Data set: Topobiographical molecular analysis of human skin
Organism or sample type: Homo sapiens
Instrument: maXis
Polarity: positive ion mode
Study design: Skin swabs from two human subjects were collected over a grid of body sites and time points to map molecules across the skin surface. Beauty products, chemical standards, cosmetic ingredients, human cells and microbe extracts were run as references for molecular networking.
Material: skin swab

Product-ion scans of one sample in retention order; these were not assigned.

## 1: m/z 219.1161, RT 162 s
peak_mz  Abundance
189.090  999
201.092  563
190.094  405
159.080  379
111.043  326
163.075  321
128.061  316
131.048  316
131.086  316
144.058  237

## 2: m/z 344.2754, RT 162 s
peak_mz  Abundance
163.075  999
213.160  503
342.238  419
185.166  390
105.032  369
211.143  345
183.150  334
164.079  285
231.172  246
173.092  222

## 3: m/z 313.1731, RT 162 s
peak_mz  Abundance
149.060  999
120.080  405
311.152  291
105.032  244
151.040  216
103.054  148
251.108  130
277.127  124
295.132  124
116.068  118

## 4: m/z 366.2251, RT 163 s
peak_mz  Abundance
173.128  999
253.116  876
201.121  569
260.161  507
296.119  492
184.075  430
156.021  415
156.076  415
168.068  400
202.107  400

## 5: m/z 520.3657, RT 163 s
peak_mz  Abundance
503.305  999
133.086  259
504.310  240
177.112  225
221.138  68
459.281  67
505.312  67
309.189  59
265.162  52
371.230  38

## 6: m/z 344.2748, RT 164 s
peak_mz  Abundance
163.075  999
105.033  627
213.158  335
181.048  330
185.166  256
164.078  241
245.187  200
199.180  193
214.166  140
132.101  123

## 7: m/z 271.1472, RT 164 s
peak_mz  Abundance
189.044  999
253.137  678
233.069  642
255.130  642
137.139  517
241.040  500
159.077  482
230.067  482
97.105  464
212.075  464

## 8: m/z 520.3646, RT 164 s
peak_mz  Abundance
503.306  999
133.086  280
504.309  206
177.112  147
221.138  94
353.218  53
505.311  53
469.986  52
244.093  48
459.276  48

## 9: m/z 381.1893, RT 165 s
peak_mz  Abundance
363.153  999
364.155  291
121.039  234
379.163  180
345.141  163
243.035  91
115.053  88
199.130  88
365.232  88
95.063  85

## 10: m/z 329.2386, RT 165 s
peak_mz  Abundance
149.060  999
276.196  287
158.093  253
294.179  253
313.163  253
105.033  233
296.185  219
238.061  212
312.192  212
214.154  185

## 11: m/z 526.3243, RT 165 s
peak_mz  Abundance
281.134  999
267.153  969
219.103  837
283.155  617
279.120  514
488.245  485
108.057  470
523.322  411
123.044  396
228.039  396

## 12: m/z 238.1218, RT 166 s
peak_mz  Abundance
120.081  999
192.103  669
163.074  247
166.087  237
105.035  219
121.085  175
193.106  109
125.096  84
219.101  84
220.103  82

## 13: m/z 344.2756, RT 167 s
peak_mz  Abundance
213.160  999
163.075  944
185.164  887
105.032  625
181.049  345
186.168  179
231.169  174
164.081  143
325.091  138
301.108  109

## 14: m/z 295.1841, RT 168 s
peak_mz  Abundance
139.050  999
293.145  458
121.040  444
157.123  197
279.140  197
93.046  154
133.066  147
159.077  140
140.054  127
236.129  107

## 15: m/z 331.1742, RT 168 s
peak_mz  Abundance
149.059  999
189.092  188
151.075  182
287.130  153
105.033  147
137.057  147
150.065  142
255.102  134
313.146  116
181.054  92

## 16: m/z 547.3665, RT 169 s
peak_mz  Abundance
133.087  999
177.112  863
265.162  370
337.101  274
353.221  206
221.139  203
309.190  190
283.173  171
327.195  168
134.089  155

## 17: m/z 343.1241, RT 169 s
peak_mz  Abundance
181.049  999
163.076  480
105.033  327
325.091  193
199.058  174
164.078  134
341.193  129
182.055  78
201.017  74
247.163  74

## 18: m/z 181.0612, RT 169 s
peak_mz  Abundance
153.052  999
155.074  794
168.070  768
95.082  717
133.011  666
165.082  666
136.018  640
152.092  640
149.045  615
86.937  589

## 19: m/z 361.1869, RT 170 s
peak_mz  Abundance
163.075  999
181.086  437
189.091  407
105.034  328
167.070  271
285.115  235
317.137  214
315.121  166
137.059  123
343.155  123

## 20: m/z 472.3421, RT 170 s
peak_mz  Abundance
246.146  999
453.346  367
166.081  242
342.214  183
227.176  172
341.223  156
132.102  140
229.122  133
359.229  117
212.100  109

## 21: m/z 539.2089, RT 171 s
peak_mz  Abundance
181.049  999
343.101  231
337.105  195
151.038  189
199.060  129
197.080  111
325.092  94
326.095  94
498.489  92
344.111  82

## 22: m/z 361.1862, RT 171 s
peak_mz  Abundance
163.076  999
164.079  328
359.168  266
105.034  237
161.061  170
200.184  152
181.083  145
157.063  119
199.186  119
173.128  106

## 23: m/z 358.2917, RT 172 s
peak_mz  Abundance
163.074  999
105.033  672
227.174  155
287.136  137
164.079  126
199.177  122
173.128  119
161.053  101
305.130  101
239.099  97

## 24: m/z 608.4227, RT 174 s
peak_mz  Abundance
591.358  999
592.361  208
177.111  194
265.161  114
133.086  104
221.141  89
441.275  79
353.216  73
563.065  65
295.164  60

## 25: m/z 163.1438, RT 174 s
peak_mz  Abundance
107.070  999
105.034  329
101.096  231
108.073  103
119.054  78
89.059  57
100.989  54
106.035  48
145.122  47
151.071  42

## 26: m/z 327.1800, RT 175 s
peak_mz  Abundance
163.134  999
137.059  570
163.076  429
107.070  268
295.130  261
164.136  177
133.065  171
151.073  159
103.051  118
122.036  115

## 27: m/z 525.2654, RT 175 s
peak_mz  Abundance
327.159  999
137.061  888
365.136  876
295.133  497
163.079  408
328.158  336
345.172  323
138.061  264
181.056  238
346.167  225

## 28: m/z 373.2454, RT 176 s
peak_mz  Abundance
209.154  999
211.168  224
210.151  189
165.125  132
137.098  126
133.099  107
193.157  104
191.142  98
185.113  95
107.003  91

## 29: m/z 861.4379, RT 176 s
peak_mz  Abundance
309.144  999
310.148  175
833.883  145
783.381  132
550.692  112
614.188  112
859.490  112
139.050  105
345.141  105
689.304  105

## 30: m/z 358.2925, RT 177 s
peak_mz  Abundance
199.180  999
163.076  670
227.176  428
105.033  418
245.184  266
200.183  143
321.166  120
286.114  113
228.171  106
295.109  93

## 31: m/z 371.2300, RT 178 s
peak_mz  Abundance
133.101  999
191.143  881
137.097  730
209.153  278
107.086  247
135.078  229
122.073  180
134.106  141
115.055  133
121.102  133

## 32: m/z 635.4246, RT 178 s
peak_mz  Abundance
133.086  999
309.193  651
177.112  633
337.109  391
221.140  323
265.159  310
365.141  273
139.047  254
215.132  248
547.333  248

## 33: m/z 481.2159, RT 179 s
peak_mz  Abundance
137.060  999
285.111  345
421.162  269
297.114  265
237.087  158
209.095  124
422.167  122
233.060  111
309.111  111
433.164  111

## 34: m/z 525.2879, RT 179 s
peak_mz  Abundance
365.136  999
313.088  296
181.051  262
366.138  212
287.094  182
129.102  178
136.078  174
285.120  174
240.133  161
151.039  140

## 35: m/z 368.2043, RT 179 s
peak_mz  Abundance
236.139  999
366.138  421
218.132  413
148.053  236
219.126  207
121.040  202
368.207  173
237.143  169
361.847  139
207.095  126

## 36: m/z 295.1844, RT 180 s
peak_mz  Abundance
139.051  999
121.038  872
178.066  338
277.154  338
93.045  269
240.158  222
131.059  190
257.248  164
139.113  143
147.117  143

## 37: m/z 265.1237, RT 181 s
peak_mz  Abundance
205.086  999
173.059  521
217.086  418
209.116  297
190.062  218
145.064  216
206.088  197
115.054  185
203.070  149
117.071  130

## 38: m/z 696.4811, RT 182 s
peak_mz  Abundance
679.409  999
680.412  392
133.086  173
177.113  164
681.412  93
600.191  88
441.267  76
265.163  73
309.188  73
175.096  64

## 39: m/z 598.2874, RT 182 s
peak_mz  Abundance
265.107  999
401.157  715
415.164  649
553.537  373
235.098  342
205.086  334
553.782  300
383.152  277
227.060  265
167.069  250

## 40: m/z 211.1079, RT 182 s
peak_mz  Abundance
149.057  999
105.034  349
135.082  341
209.076  341
107.083  287
125.095  271
133.104  217
153.089  209
112.120  201
191.104  201

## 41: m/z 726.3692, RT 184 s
peak_mz  Abundance
661.343  999
661.010  991
600.325  422
724.386  406
603.312  390
157.062  382
617.654  382
656.319  366
656.006  349
647.010  341

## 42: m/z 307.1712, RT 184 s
peak_mz  Abundance
305.139  999
215.094  506
181.053  493
213.090  345
121.034  308
181.096  308
132.952  296
290.192  296
158.993  284
245.079  284

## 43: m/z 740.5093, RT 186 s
peak_mz  Abundance
723.439  999
177.114  376
281.148  297
724.434  297
133.085  242
501.210  242
221.139  237
107.049  228
120.080  195
296.135  176

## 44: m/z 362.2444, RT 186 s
peak_mz  Abundance
163.075  999
133.086  457
177.111  398
199.123  325
155.102  303
164.077  254
105.033  245
343.153  169
221.140  153
243.154  147

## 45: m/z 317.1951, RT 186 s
peak_mz  Abundance
107.049  999
149.057  838
105.033  426
133.064  306
150.064  229
187.110  206
165.070  138
108.052  123
281.152  118
147.079  112

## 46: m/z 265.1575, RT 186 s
peak_mz  Abundance
209.121  999
263.128  925
249.145  704
231.141  347
191.038  315
97.070  284
258.142  273
109.101  263
174.064  252
217.038  252

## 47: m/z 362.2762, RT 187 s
peak_mz  Abundance
163.076  999
326.231  892
251.201  849
308.219  428
105.034  354
233.193  312
327.234  312
309.229  217
280.226  214
234.191  159

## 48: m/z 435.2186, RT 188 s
peak_mz  Abundance
107.049  999
121.040  640
139.051  565
108.056  358
145.021  289
133.063  282
275.088  227
97.040  214
263.117  200
271.973  200

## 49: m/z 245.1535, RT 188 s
peak_mz  Abundance
227.126  999
163.111  466
121.100  400
139.112  291
209.116  270
181.120  250
191.105  246
119.085  229
228.127  212
107.085  191

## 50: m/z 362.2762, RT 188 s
peak_mz  Abundance
163.076  999
105.033  369
164.077  194
308.221  165
327.237  162
248.134  156
326.231  121
269.206  111
233.189  108
251.198  102

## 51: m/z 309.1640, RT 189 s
peak_mz  Abundance
291.135  999
292.138  202
293.140  31
307.150  28
273.124  22
275.192  13
121.037  11

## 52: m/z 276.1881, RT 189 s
peak_mz  Abundance
232.181  999
233.184  206
267.094  80
258.084  71
95.061  55
138.126  50
234.194  35
162.100  34
107.049  30
132.067  29

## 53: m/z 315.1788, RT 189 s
peak_mz  Abundance
107.050  999
133.065  719
149.060  381
105.070  178
191.106  164
105.033  133
108.052  126
134.068  102
177.091  98
103.054  65

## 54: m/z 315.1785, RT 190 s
peak_mz  Abundance
149.060  999
107.050  756
133.065  596
295.132  120
237.089  107
150.065  106
105.033  78
105.071  67
238.091  60
125.093  56

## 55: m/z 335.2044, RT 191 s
peak_mz  Abundance
149.059  999
333.167  799
173.076  781
298.211  763
126.015  563
175.078  527
150.069  490
151.068  490
119.074  473
295.114  473

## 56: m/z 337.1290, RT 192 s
peak_mz  Abundance
335.151  999
335.180  976
132.076  743
207.012  673
300.222  651
328.131  581
288.193  557
329.202  557
95.053  534
150.988  534

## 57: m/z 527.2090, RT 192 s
peak_mz  Abundance
181.050  999
343.103  208
185.081  184
153.054  134
199.060  100
325.091  100
182.053  84
125.060  47
140.045  42
154.061  37

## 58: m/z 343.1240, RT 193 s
peak_mz  Abundance
181.049  999
163.075  897
105.033  790
283.028  246
149.059  201
251.198  190
164.078  170
285.024  161
238.057  147
265.014  144

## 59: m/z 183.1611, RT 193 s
peak_mz  Abundance
156.137  999
181.050  985
153.054  250
154.059  165
138.027  109
105.035  84
155.076  84
95.051  81
95.974  74
121.104  74

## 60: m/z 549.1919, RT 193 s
peak_mz  Abundance
337.105  999
338.105  350
233.076  265
337.187  192
464.080  145
180.120  128
181.049  128
446.173  128
527.513  124
207.140  120

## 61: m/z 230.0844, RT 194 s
peak_mz  Abundance
149.060  999
211.096  552
105.034  492
150.064  160
212.100  121
160.991  80
106.038  50
179.003  46
167.072  34
215.023  34

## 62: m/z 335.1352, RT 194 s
peak_mz  Abundance
230.069  999
149.059  384
105.032  288
295.048  228
249.043  180
231.072  168
298.199  164
106.034  148
150.061  148
267.055  140

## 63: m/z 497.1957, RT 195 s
peak_mz  Abundance
151.039  999
313.090  437
185.081  270
169.050  220
295.080  169
153.055  120
125.060  106
275.089  104
152.042  95
154.063  81

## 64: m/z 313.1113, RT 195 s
peak_mz  Abundance
149.059  999
151.038  407
279.134  193
295.078  191
297.149  178
105.033  168
133.066  115
150.064  115
152.063  103
277.116  83

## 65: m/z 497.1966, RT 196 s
peak_mz  Abundance
151.039  999
313.092  301
169.049  282
185.080  177
295.081  172
152.041  95
337.105  89
153.052  72
125.059  64
253.072  51

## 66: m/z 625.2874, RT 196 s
peak_mz  Abundance
181.049  999
343.103  297
265.141  255
182.055  175
266.145  172
199.060  153
301.097  147
151.036  137
618.023  102
265.072  93

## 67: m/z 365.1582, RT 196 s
peak_mz  Abundance
363.177  999
309.162  528
133.069  442
207.095  428
232.107  428
223.132  414
251.197  414
327.236  414
225.129  385
231.139  385

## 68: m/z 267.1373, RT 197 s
peak_mz  Abundance
265.137  999
167.069  804
209.114  705
149.091  627
112.089  588
191.065  568
245.040  549
133.096  529
252.161  529
105.068  509

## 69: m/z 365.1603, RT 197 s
peak_mz  Abundance
309.162  999
251.124  954
243.102  670
252.202  658
251.197  409
301.097  409
197.171  329
235.125  329
167.075  318
215.179  307

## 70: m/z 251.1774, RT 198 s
peak_mz  Abundance
165.088  999
249.109  816
249.146  795
195.099  775
233.148  632
198.026  612
117.069  571
202.090  551
121.041  530
165.062  510

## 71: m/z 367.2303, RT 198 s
peak_mz  Abundance
365.137  999
365.194  225
251.126  214
243.104  67
293.136  65
273.145  60
309.167  57
165.128  50
252.137  50
105.037  48

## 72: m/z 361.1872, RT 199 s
peak_mz  Abundance
163.074  999
105.033  776
326.232  459
251.201  369
308.217  336
309.198  178
280.227  158
285.113  136
167.070  133
189.089  133

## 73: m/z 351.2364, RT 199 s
peak_mz  Abundance
349.199  999
333.201  424
349.165  302
222.049  264
262.165  255
177.091  245
107.063  236
165.123  236
185.119  236
291.148  236

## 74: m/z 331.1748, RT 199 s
peak_mz  Abundance
149.060  999
287.126  382
151.077  233
105.034  222
189.084  214
255.099  206
285.107  146
278.179  133
288.203  125
277.180  116

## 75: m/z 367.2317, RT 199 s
peak_mz  Abundance
365.135  999
365.190  122
251.126  116
349.199  94
309.166  67
252.130  64
291.157  60
107.052  42
227.846  39
123.041  36

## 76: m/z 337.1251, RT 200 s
peak_mz  Abundance
335.182  999
130.066  327
221.071  311
274.201  235
137.100  227
175.067  218
108.054  210
151.113  210
175.149  210
327.087  210

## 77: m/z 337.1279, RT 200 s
peak_mz  Abundance
335.182  999
176.071  305
117.073  208
207.138  187
234.099  187
171.034  180
212.133  173
151.076  166
175.059  166
318.180  166

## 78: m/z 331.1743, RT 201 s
peak_mz  Abundance
149.059  999
105.033  286
151.071  137
287.130  112
127.044  92
199.071  89
105.070  83
137.060  80
111.078  77
143.105  77

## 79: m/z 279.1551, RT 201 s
peak_mz  Abundance
232.170  999
211.074  854
225.091  834
237.091  496
199.073  271
107.049  221
131.050  175
212.082  168
115.052  152
140.984  141

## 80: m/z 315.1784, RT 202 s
peak_mz  Abundance
279.138  999
211.075  381
149.060  322
280.141  278
105.034  193
225.092  185
107.048  136
237.093  136
241.088  105
212.082  101

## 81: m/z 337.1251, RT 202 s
peak_mz  Abundance
335.185  999
130.065  214
335.117  199
181.051  130
301.173  127
290.185  123
79.990  112
203.083  101
209.164  101
213.982  101

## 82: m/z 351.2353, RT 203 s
peak_mz  Abundance
235.093  999
293.140  739
327.105  710
349.192  521
217.152  492
349.171  492
223.132  348
254.107  348
334.190  348
349.272  348

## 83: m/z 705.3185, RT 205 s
peak_mz  Abundance
181.049  999
343.104  446
199.061  223
365.134  207
344.105  105
363.180  94
182.052  87
151.078  77
153.055  77
231.136  75

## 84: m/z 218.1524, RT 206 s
peak_mz  Abundance
201.112  999
183.102  184
111.045  139
129.053  127
112.048  89
202.113  82
130.055  64
148.068  61
101.065  52
135.081  52

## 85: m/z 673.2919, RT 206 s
peak_mz  Abundance
181.049  999
343.101  252
182.052  163
331.152  137
199.060  125
153.055  85
343.153  75
313.091  68
325.087  58
421.157  57

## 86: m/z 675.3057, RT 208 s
peak_mz  Abundance
151.039  999
313.091  975
365.134  340
337.106  184
169.049  162
137.060  146
152.042  145
314.096  129
327.157  111
181.051  101

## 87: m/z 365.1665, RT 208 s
peak_mz  Abundance
363.205  999
243.107  845
192.100  717
267.073  691
291.161  666
231.054  640
173.131  615
109.032  589
123.049  589
177.107  589

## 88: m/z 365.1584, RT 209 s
peak_mz  Abundance
363.175  999
363.202  337
213.804  314
351.121  314
115.055  302
138.134  291
270.093  291
333.175  291
352.785  291
110.106  279

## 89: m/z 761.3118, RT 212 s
peak_mz  Abundance
181.049  999
343.105  224
401.158  139
217.084  110
402.155  93
265.105  85
131.088  76
247.095  71
169.078  68
330.104  66

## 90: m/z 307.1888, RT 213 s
peak_mz  Abundance
131.049  999
107.047  540
187.111  237
213.128  190
159.083  171
173.095  163
209.151  152
273.186  140
192.097  113
189.126  109

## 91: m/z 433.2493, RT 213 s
peak_mz  Abundance
307.169  999
107.049  579
349.181  355
187.113  230
308.175  211
131.048  208
213.126  203
361.180  199
379.191  151
362.188  114

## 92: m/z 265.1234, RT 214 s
peak_mz  Abundance
205.085  999
173.061  575
190.062  363
115.054  332
217.086  240
203.069  196
155.056  141
235.097  101
247.094  92
218.090  85

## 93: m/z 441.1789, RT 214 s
peak_mz  Abundance
439.235  999
233.082  750
137.097  604
368.828  583
161.061  562
219.096  562
158.109  541
180.075  520
195.102  520
287.107  520

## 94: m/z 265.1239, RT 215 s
peak_mz  Abundance
173.060  999
205.085  900
190.062  542
217.086  352
115.054  311
145.064  175
235.094  150
203.071  127
187.074  117
206.090  113

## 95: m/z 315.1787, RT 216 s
peak_mz  Abundance
107.049  999
133.065  575
149.059  501
105.032  233
191.107  124
105.069  122
108.052  93
278.126  74
134.065  72
150.063  69

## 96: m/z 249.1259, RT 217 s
peak_mz  Abundance
137.001  999
207.021  963
207.101  963
171.105  928
99.041  892
159.043  892
123.119  856
240.105  856
187.882  821
215.141  821

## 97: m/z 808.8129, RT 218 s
peak_mz  Abundance
358.157  999
201.123  981
242.143  963
768.393  928
344.146  803
220.139  767
133.104  749
187.109  660
340.137  660
530.307  660

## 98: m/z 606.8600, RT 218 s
peak_mz  Abundance
201.122  999
365.138  988
229.118  783
337.108  761
480.221  545
102.057  500
352.165  477
344.147  431
358.164  431
177.091  420

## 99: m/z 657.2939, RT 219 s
peak_mz  Abundance
181.049  999
343.103  320
182.053  147
199.061  105
315.158  105
344.097  87
159.083  68
267.163  67
117.069  62
247.134  62

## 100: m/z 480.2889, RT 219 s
peak_mz  Abundance
283.168  999
284.172  256
107.046  252
121.067  143
478.294  126
256.168  102
137.068  99
292.142  95
260.123  92
273.072  92

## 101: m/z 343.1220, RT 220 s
peak_mz  Abundance
163.075  999
105.034  813
311.223  197
341.189  175
164.078  163
309.204  152
123.082  149
307.191  126
244.006  108
147.112  104

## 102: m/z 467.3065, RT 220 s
peak_mz  Abundance
139.053  999
435.253  832
465.258  716
132.102  616
307.151  616
157.086  566
343.164  566
452.284  500
107.086  449
132.945  449

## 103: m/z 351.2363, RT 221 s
peak_mz  Abundance
349.198  999
155.086  210
199.133  210
332.184  210
317.209  203
137.020  195
224.006  181
284.707  181
316.087  181
349.722  181

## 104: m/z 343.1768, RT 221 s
peak_mz  Abundance
163.076  999
105.033  541
167.104  203
164.081  170
341.151  111
91.054  90
95.086  81
124.054  81
240.161  81
141.090  75

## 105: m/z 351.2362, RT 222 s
peak_mz  Abundance
349.200  999
349.165  483
250.129  351
161.111  297
211.054  297
308.980  297
185.126  286
230.172  286
175.086  264
195.029  264

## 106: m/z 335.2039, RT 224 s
peak_mz  Abundance
130.065  999
149.059  870
105.036  814
222.072  814
150.061  740
209.115  722
333.149  611
230.091  537
319.238  518
234.117  500

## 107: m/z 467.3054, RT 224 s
peak_mz  Abundance
465.252  999
465.202  641
465.271  603
163.083  528
336.110  528
145.059  490
229.015  490
175.154  471
260.116  452
311.081  452

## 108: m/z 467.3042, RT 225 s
peak_mz  Abundance
465.254  999
139.049  807
121.038  758
140.052  445
271.118  325
363.270  325
148.071  313
183.062  313
365.190  313
332.148  301

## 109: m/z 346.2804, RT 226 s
peak_mz  Abundance
311.221  999
293.210  813
211.171  797
312.227  461
164.079  383
310.236  377
235.206  244
163.077  233
275.197  200
212.173  180

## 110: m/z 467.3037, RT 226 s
peak_mz  Abundance
465.253  999
139.050  904
121.039  452
465.318  392
413.273  369
195.204  333
325.152  321
352.076  321
407.244  309
93.047  297

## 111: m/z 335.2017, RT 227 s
peak_mz  Abundance
150.065  999
149.061  794
209.115  768
221.066  743
242.090  717
165.049  692
222.197  666
130.065  641
91.063  615
107.083  615

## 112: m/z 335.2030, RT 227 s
peak_mz  Abundance
149.060  999
333.095  681
222.077  608
150.065  593
120.081  463
272.163  463
152.144  434
115.051  391
189.113  376
295.124  376

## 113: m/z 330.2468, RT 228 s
peak_mz  Abundance
149.059  999
295.189  864
209.118  601
105.034  370
210.120  185
150.063  172
277.178  144
296.191  135
193.088  94
297.201  94

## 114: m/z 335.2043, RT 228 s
peak_mz  Abundance
150.061  999
149.059  670
333.176  670
333.135  572
290.190  487
333.093  475
176.072  402
317.170  390
105.033  378
195.103  341

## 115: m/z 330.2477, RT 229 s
peak_mz  Abundance
149.060  999
209.117  445
295.189  345
296.195  203
105.033  166
155.104  106
123.086  91
252.013  91
292.217  88
303.165  88

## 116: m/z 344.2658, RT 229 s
peak_mz  Abundance
163.076  999
105.033  795
311.221  490
293.213  316
326.226  289
251.197  270
106.036  247
211.170  197
308.215  193
149.135  189

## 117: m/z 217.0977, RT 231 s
peak_mz  Abundance
199.132  999
135.119  684
153.127  684
215.112  684
111.125  526
109.103  473
176.092  456
178.122  438
111.083  421
186.050  421

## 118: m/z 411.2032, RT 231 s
peak_mz  Abundance
217.083  999
223.080  193
218.086  146
232.084  59
311.120  58
179.001  35
224.083  34
312.124  32
287.050  28
160.990  26
